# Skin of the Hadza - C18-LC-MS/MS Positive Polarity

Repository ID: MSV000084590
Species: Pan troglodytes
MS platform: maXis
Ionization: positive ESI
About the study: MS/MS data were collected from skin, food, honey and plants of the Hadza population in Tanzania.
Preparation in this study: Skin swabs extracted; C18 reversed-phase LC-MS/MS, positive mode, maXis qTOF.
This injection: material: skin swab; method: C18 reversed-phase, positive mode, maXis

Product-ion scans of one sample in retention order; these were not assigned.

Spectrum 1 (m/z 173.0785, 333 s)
<peaks>
[173.080,97]
[165.072,48]
[161.099,19]
[151.963,45]
[150.013,36]
[132.979,63]
[114.091,100]
[111.888,56]
[109.960,66]
[97.031,75]
[85.918,5]
</peaks>

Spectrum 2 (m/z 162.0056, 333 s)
<peaks>
[162.006,52]
[159.047,82]
[143.997,63]
[139.985,100]
[133.063,41]
[132.046,70]
[125.989,41]
[97.100,38]
[84.961,63]
[81.070,74]
[74.943,49]
</peaks>

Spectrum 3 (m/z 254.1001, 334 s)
<peaks>
[254.102,100]
[242.069,24]
[239.148,8]
[234.151,40]
[231.989,29]
[230.991,34]
[230.058,8]
[229.998,32]
[227.128,21]
[225.032,23]
[217.157,30]
[212.077,12]
[194.074,38]
[194.002,34]
[193.103,31]
[179.040,27]
[174.132,13]
[172.096,67]
[167.071,40]
[165.162,39]
[151.095,40]
[140.046,37]
[115.997,38]
[87.042,44]
</peaks>

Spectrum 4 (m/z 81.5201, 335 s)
<peaks>
[79.909,26]
[79.439,15]
[79.016,100]
[75.514,28]
</peaks>

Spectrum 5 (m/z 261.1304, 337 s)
<peaks>
[261.130,100]
[254.155,18]
[247.114,14]
[245.143,15]
[236.896,9]
[221.147,22]
[219.144,15]
[203.030,23]
[198.054,25]
[166.994,13]
[162.004,24]
[156.994,12]
[144.002,20]
[125.041,22]
[101.945,16]
</peaks>

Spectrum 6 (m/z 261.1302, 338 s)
<peaks>
[261.130,100]
[245.140,11]
[243.177,18]
[239.028,8]
[238.948,3]
[237.794,9]
[225.112,15]
[222.981,1]
[221.038,13]
[215.189,7]
[205.011,10]
[200.127,16]
[194.991,9]
[187.061,14]
[186.113,14]
[184.098,11]
[156.897,5]
[143.990,9]
[135.028,1]
[109.030,11]
</peaks>

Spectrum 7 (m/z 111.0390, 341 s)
<peaks>
[109.037,42]
[100.032,9]
[99.012,85]
[97.057,10]
[97.031,100]
[97.008,17]
[96.008,28]
[90.006,29]
[88.023,45]
[87.001,77]
[79.018,34]
</peaks>

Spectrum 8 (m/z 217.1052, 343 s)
<peaks>
[217.105,100]
[200.114,13]
[199.080,9]
[198.144,4]
[194.991,14]
[193.174,12]
[177.162,11]
[176.094,12]
[174.106,12]
[164.973,9]
[141.133,16]
[138.067,1]
[105.036,16]
[95.062,8]
</peaks>

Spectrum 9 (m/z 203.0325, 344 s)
<peaks>
[196.131,36]
[192.992,4]
[187.091,13]
[180.964,12]
[180.016,38]
[168.971,29]
[163.003,64]
[162.014,55]
[160.983,38]
[160.180,36]
[159.102,69]
[158.013,48]
[144.994,29]
[144.003,97]
[142.976,55]
[142.062,38]
[139.999,34]
[130.084,30]
[101.946,21]
[97.988,100]
[84.968,40]
</peaks>

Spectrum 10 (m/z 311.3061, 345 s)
<peaks>
[311.305,100]
[309.289,17]
[306.167,27]
[295.177,24]
[287.144,19]
[280.932,15]
[270.994,11]
[269.099,33]
[265.141,26]
[265.093,22]
[264.119,33]
[255.092,18]
[251.072,21]
[249.010,17]
[247.122,21]
[247.080,27]
[242.954,20]
[233.069,24]
[227.134,21]
[211.068,19]
[189.044,21]
[172.096,24]
[169.087,26]
[166.017,24]
[144.010,29]
[143.117,20]
[132.989,25]
[111.119,14]
</peaks>

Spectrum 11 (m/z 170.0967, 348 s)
<peaks>
[170.097,100]
[152.101,19]
[151.934,15]
[150.975,22]
[137.043,27]
[125.983,17]
[111.045,16]
[110.006,19]
[109.958,16]
[92.049,18]
[85.086,17]
</peaks>

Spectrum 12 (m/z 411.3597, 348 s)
<peaks>
[411.358,100]
[395.197,28]
[393.389,28]
[392.352,25]
[376.317,56]
[371.169,30]
[366.338,24]
[352.054,33]
[351.337,31]
[350.333,33]
[349.317,34]
[348.327,31]
[344.050,34]
[343.954,28]
[341.286,24]
[340.122,25]
[310.797,24]
[281.915,34]
[267.253,32]
[266.205,24]
[250.886,29]
[249.226,24]
[221.219,24]
[167.147,28]
[163.145,26]
[140.039,24]
[137.134,31]
[125.034,25]
</peaks>

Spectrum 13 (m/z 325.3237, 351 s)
<peaks>
[325.323,100]
[310.184,24]
[310.145,25]
[309.197,26]
[308.305,27]
[303.282,31]
[301.033,23]
[289.006,28]
[285.282,32]
[285.125,26]
[280.115,21]
[275.902,27]
[267.272,32]
[251.119,26]
[250.156,27]
[240.873,30]
[236.004,30]
[235.143,36]
[232.929,35]
[212.071,23]
[204.889,31]
[204.036,20]
[187.067,36]
[185.092,22]
[176.984,27]
[156.022,23]
[149.010,25]
[89.057,28]
</peaks>

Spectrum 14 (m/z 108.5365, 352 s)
<peaks>
[103.995,8]
[98.055,17]
[97.026,100]
[91.059,93]
[87.002,12]
</peaks>

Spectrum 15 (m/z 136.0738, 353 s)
<peaks>
[136.073,100]
[133.977,10]
[125.867,7]
[124.051,16]
[107.984,1]
[101.947,12]
</peaks>

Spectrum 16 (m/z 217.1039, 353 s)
<peaks>
[217.103,100]
[188.003,26]
[185.117,42]
[177.956,26]
[177.093,36]
[176.966,36]
[172.094,38]
[162.125,42]
[160.991,38]
[149.063,39]
[139.080,32]
</peaks>

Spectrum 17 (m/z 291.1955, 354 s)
<peaks>
[291.193,85]
[273.095,28]
[269.229,24]
[268.127,28]
[251.201,36]
[245.131,30]
[232.935,23]
[219.173,100]
[214.924,37]
[210.978,32]
[209.117,25]
[197.062,28]
[192.015,43]
[190.827,26]
[190.086,31]
[179.071,66]
[175.064,59]
[170.956,21]
[161.060,64]
[161.042,71]
[113.138,46]
[76.935,27]
</peaks>

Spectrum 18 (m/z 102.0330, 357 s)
<peaks>
[102.031,13]
[100.025,24]
[97.028,45]
[88.023,100]
[84.957,16]
[83.071,26]
[79.016,45]
</peaks>

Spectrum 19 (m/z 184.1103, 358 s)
<peaks>
[184.110,100]
[180.017,12]
[172.098,23]
[169.086,17]
[167.070,20]
[162.010,25]
[159.966,20]
[156.135,13]
[143.994,24]
[141.964,23]
[139.047,20]
[136.952,12]
[134.015,18]
[124.037,27]
[119.959,17]
[117.977,20]
[113.963,11]
[107.073,17]
[105.034,42]
[97.989,20]
[93.050,20]
[84.962,17]
</peaks>

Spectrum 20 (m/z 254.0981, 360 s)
<peaks>
[254.097,100]
[249.994,24]
[239.150,65]
[238.118,42]
[237.219,38]
[237.141,30]
[233.161,37]
[229.991,35]
[214.119,34]
[212.050,32]
[201.129,50]
[200.104,24]
[194.075,26]
[186.017,28]
[177.110,42]
[172.096,82]
[166.978,29]
[153.979,41]
[149.135,35]
[139.110,33]
[114.094,40]
[110.998,26]
[87.109,4]
[87.040,33]
</peaks>

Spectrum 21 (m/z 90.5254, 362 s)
<peaks>
[90.523,27]
[88.525,44]
[88.022,100]
[79.245,11]
[79.018,88]
</peaks>

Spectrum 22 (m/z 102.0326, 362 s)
<peaks>
[100.030,21]
[97.029,56]
[88.892,7]
[88.023,100]
[79.018,28]
[78.966,13]
[78.910,7]
[78.094,17]
</peaks>

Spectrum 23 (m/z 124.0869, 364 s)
<peaks>
[124.087,100]
[91.963,1]
</peaks>

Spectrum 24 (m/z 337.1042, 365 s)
<peaks>
[337.105,100]
[335.167,20]
[329.352,2]
[319.277,21]
[318.900,7]
[313.217,11]
[312.116,16]
[309.145,21]
[302.739,2]
[298.314,26]
[294.323,14]
[279.231,21]
[278.175,16]
[267.239,17]
[235.024,5]
[226.101,26]
[220.808,17]
[214.924,22]
[196.134,19]
[189.202,2]
[184.147,8]
[177.109,16]
[171.139,21]
[169.190,14]
[167.171,2]
[95.091,25]
[83.084,24]
</peaks>

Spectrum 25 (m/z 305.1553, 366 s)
<peaks>
[305.158,100]
[287.150,27]
[253.985,41]
[245.117,40]
[236.059,37]
[232.010,36]
[228.060,34]
[223.112,26]
[162.009,37]
[144.992,33]
[129.011,4]
[119.086,35]
[109.120,37]
[99.988,21]
</peaks>

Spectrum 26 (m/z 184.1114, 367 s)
<peaks>
[184.113,100]
[180.014,19]
[175.106,13]
[173.974,20]
[165.065,18]
[164.988,20]
[161.966,31]
[160.975,37]
[159.965,29]
[145.025,36]
[144.999,39]
[143.991,20]
[141.958,36]
[140.029,33]
[125.990,30]
[125.094,26]
[124.047,33]
[121.108,13]
[117.982,21]
[116.972,24]
[110.098,25]
[105.036,34]
[85.062,11]
</peaks>

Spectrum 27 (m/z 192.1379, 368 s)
<peaks>
[189.010,47]
[179.034,44]
[176.054,5]
[175.040,32]
[170.942,47]
[169.992,59]
[167.984,13]
[165.105,48]
[165.008,70]
[151.971,43]
[149.097,48]
[121.837,5]
[119.045,100]
[116.010,51]
</peaks>

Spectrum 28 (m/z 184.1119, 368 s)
<peaks>
[184.110,62]
[180.012,59]
[178.992,46]
[174.930,27]
[169.094,16]
[166.101,59]
[165.996,37]
[162.007,40]
[161.970,54]
[160.073,42]
[160.028,47]
[159.962,100]
[143.997,51]
[143.961,45]
[140.022,65]
[139.993,49]
[127.904,20]
[126.049,40]
[125.043,34]
[124.055,53]
[113.050,51]
[97.970,43]
</peaks>

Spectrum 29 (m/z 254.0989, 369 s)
<peaks>
[254.098,100]
[248.996,19]
[246.090,27]
[239.144,26]
[230.082,23]
[229.958,22]
[218.045,30]
[215.002,37]
[213.001,20]
[206.066,20]
[196.992,25]
[196.125,10]
[195.118,32]
[195.091,31]
[176.036,37]
[172.100,63]
[170.942,38]
[167.925,23]
[167.017,30]
[146.993,10]
[140.038,37]
[126.995,43]
[125.989,23]
</peaks>

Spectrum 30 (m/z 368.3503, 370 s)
<peaks>
[368.349,100]
[349.945,11]
[341.207,11]
[337.227,11]
[329.048,11]
[321.126,10]
[306.305,10]
[300.005,13]
[269.117,11]
[247.088,13]
[238.214,10]
[224.197,11]
[213.016,10]
[212.795,21]
[209.042,10]
[205.022,10]
[185.027,12]
[178.060,12]
[165.131,10]
[152.157,15]
[143.102,11]
[130.109,12]
[124.086,13]
[123.111,15]
[109.101,10]
[103.052,14]
[97.106,12]
[95.087,12]
</peaks>

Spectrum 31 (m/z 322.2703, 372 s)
<peaks>
[322.270,100]
[320.144,30]
[307.228,37]
[277.096,52]
[274.049,44]
[240.934,13]
[227.049,28]
[212.071,16]
[203.060,29]
[172.135,34]
[172.028,20]
[167.997,22]
[156.072,27]
[149.131,24]
[149.078,28]
[121.093,28]
[107.964,44]
</peaks>

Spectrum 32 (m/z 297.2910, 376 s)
<peaks>
[295.280,45]
[279.239,67]
[277.997,58]
[277.133,69]
[268.164,69]
[261.265,77]
[257.263,90]
[254.141,49]
[240.137,37]
[239.094,64]
[231.207,68]
[230.983,62]
[224.035,45]
[219.049,77]
[218.043,100]
[193.189,63]
[191.136,62]
[175.095,73]
[140.143,65]
[138.980,68]
[135.114,85]
[123.119,40]
[107.970,97]
[87.049,51]
</peaks>

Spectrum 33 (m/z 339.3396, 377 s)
<peaks>
[339.340,100]
[337.350,15]
[337.314,11]
[337.103,17]
[334.195,11]
[327.189,12]
[322.302,11]
[310.301,11]
[298.233,16]
[295.110,11]
[293.119,12]
[281.269,10]
[281.173,11]
[278.316,12]
[278.190,11]
[248.077,11]
[240.270,15]
[237.014,13]
[189.983,12]
[171.149,14]
[164.920,10]
[156.185,11]
[155.175,14]
[153.168,12]
[137.132,12]
[123.113,15]
[111.083,13]
[95.088,14]
</peaks>

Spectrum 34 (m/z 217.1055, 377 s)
<peaks>
[217.108,100]
[207.062,26]
[194.003,22]
[192.999,18]
[167.808,3]
[133.929,17]
[109.099,21]
[98.000,37]
[90.974,26]
</peaks>

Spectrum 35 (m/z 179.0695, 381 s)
<peaks>
[162.064,38]
[161.061,96]
[123.116,100]
[121.067,51]
[102.948,39]
[92.049,7]
[90.976,45]
</peaks>

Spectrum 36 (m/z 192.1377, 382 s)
<peaks>
[189.150,35]
[180.080,18]
[174.134,71]
[172.987,89]
[172.953,49]
[170.974,39]
[169.986,100]
[169.959,53]
[155.980,73]
[151.974,49]
[151.949,28]
[133.968,43]
[131.927,81]
[123.976,14]
[120.052,64]
[119.049,54]
[100.081,66]
[84.956,60]
</peaks>

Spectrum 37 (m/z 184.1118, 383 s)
<peaks>
[184.113,74]
[180.980,53]
[167.079,42]
[162.008,59]
[161.966,37]
[160.059,74]
[156.137,54]
[146.074,41]
[143.957,58]
[142.990,53]
[142.971,49]
[141.977,40]
[141.957,100]
[140.989,33]
[125.985,30]
[123.083,80]
[117.980,61]
[113.131,55]
[109.095,63]
[106.064,60]
[99.117,48]
[84.960,90]
[82.943,67]
</peaks>

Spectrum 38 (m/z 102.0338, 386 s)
<peaks>
[100.032,17]
[97.028,18]
[89.024,21]
[88.023,100]
[84.959,11]
[80.021,16]
[79.018,47]
</peaks>

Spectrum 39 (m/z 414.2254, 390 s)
<peaks>
[412.336,8]
[401.217,5]
[399.085,9]
[394.151,7]
[381.140,13]
[373.194,7]
[371.157,13]
[367.363,14]
[356.929,10]
[350.341,10]
[345.845,8]
[343.203,8]
[327.890,6]
[313.169,10]
[306.251,5]
[302.146,23]
[301.987,7]
[301.142,100]
[300.048,10]
[298.964,8]
[271.148,6]
[258.927,11]
[243.187,7]
[235.114,9]
[225.039,7]
[177.059,7]
[108.966,7]
[95.084,9]
</peaks>

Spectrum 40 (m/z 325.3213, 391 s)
<peaks>
[325.326,100]
[323.240,13]
[323.176,13]
[323.097,7]
[309.782,10]
[308.297,15]
[292.220,15]
[278.100,15]
[267.230,14]
[266.211,12]
[243.972,14]
[239.118,12]
[229.215,13]
[227.194,14]
[212.153,14]
[186.948,17]
[172.110,26]
[149.040,3]
[145.071,2]
[137.099,13]
[111.062,17]
[86.081,2]
</peaks>

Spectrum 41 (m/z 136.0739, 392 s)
<peaks>
[136.072,100]
[116.965,26]
[113.028,38]
</peaks>

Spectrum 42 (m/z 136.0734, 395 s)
<peaks>
[136.072,100]
[117.954,13]
[109.041,18]
</peaks>

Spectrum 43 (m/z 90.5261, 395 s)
<peaks>
[90.530,21]
[88.539,10]
[88.024,100]
[87.006,34]
[84.622,17]
[81.518,21]
[79.019,14]
</peaks>

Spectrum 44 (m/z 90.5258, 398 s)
<peaks>
[90.525,31]
[88.526,27]
[88.022,100]
[85.598,12]
[85.522,49]
[79.018,43]
</peaks>

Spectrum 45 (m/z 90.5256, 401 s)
<peaks>
[90.527,35]
[88.466,5]
[88.023,48]
[79.180,13]
[79.017,100]
</peaks>

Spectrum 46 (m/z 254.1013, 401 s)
<peaks>
[254.099,100]
[237.221,14]
[235.104,21]
[224.150,13]
[223.032,7]
[219.205,21]
[210.225,25]
[184.142,34]
[173.107,20]
[172.097,82]
[168.008,15]
[167.138,27]
[163.147,27]
[133.088,25]
[125.985,23]
[119.091,16]
[101.058,17]
[97.095,7]
[87.044,28]
[84.987,20]
</peaks>

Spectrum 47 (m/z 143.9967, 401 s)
<peaks>
[131.962,85]
[121.966,100]
[117.956,46]
[115.959,55]
[103.959,34]
[98.069,48]
[86.055,54]
[84.965,74]
</peaks>

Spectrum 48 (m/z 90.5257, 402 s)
<peaks>
[88.022,100]
[88.004,40]
[79.021,42]
</peaks>

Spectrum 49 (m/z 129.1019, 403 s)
<peaks>
[129.103,100]
[88.083,21]
</peaks>

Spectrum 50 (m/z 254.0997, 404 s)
<peaks>
[254.101,100]
[239.154,31]
[233.154,35]
[230.125,4]
[228.153,41]
[223.867,4]
[223.062,45]
[221.112,35]
[219.198,28]
[219.124,27]
[210.096,47]
[194.071,41]
[183.142,47]
[177.112,28]
[176.036,38]
[173.131,30]
[173.097,37]
[172.095,73]
[159.004,29]
[153.005,4]
[139.141,44]
[133.088,37]
[124.122,32]
[119.028,4]
[87.046,41]
</peaks>

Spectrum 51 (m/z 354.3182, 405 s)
<peaks>
[352.344,26]
[352.286,28]
[343.250,29]
[339.221,24]
[339.166,25]
[337.320,29]
[332.956,24]
[332.311,23]
[331.308,100]
[313.298,19]
[311.250,28]
[309.292,21]
[294.958,20]
[289.257,22]
[263.176,24]
[231.130,29]
[193.208,31]
[179.062,24]
[176.021,26]
[172.094,19]
[162.007,24]
[147.082,38]
[129.077,59]
[128.103,35]
[121.069,28]
[115.053,24]
[99.064,39]
[97.097,22]
</peaks>
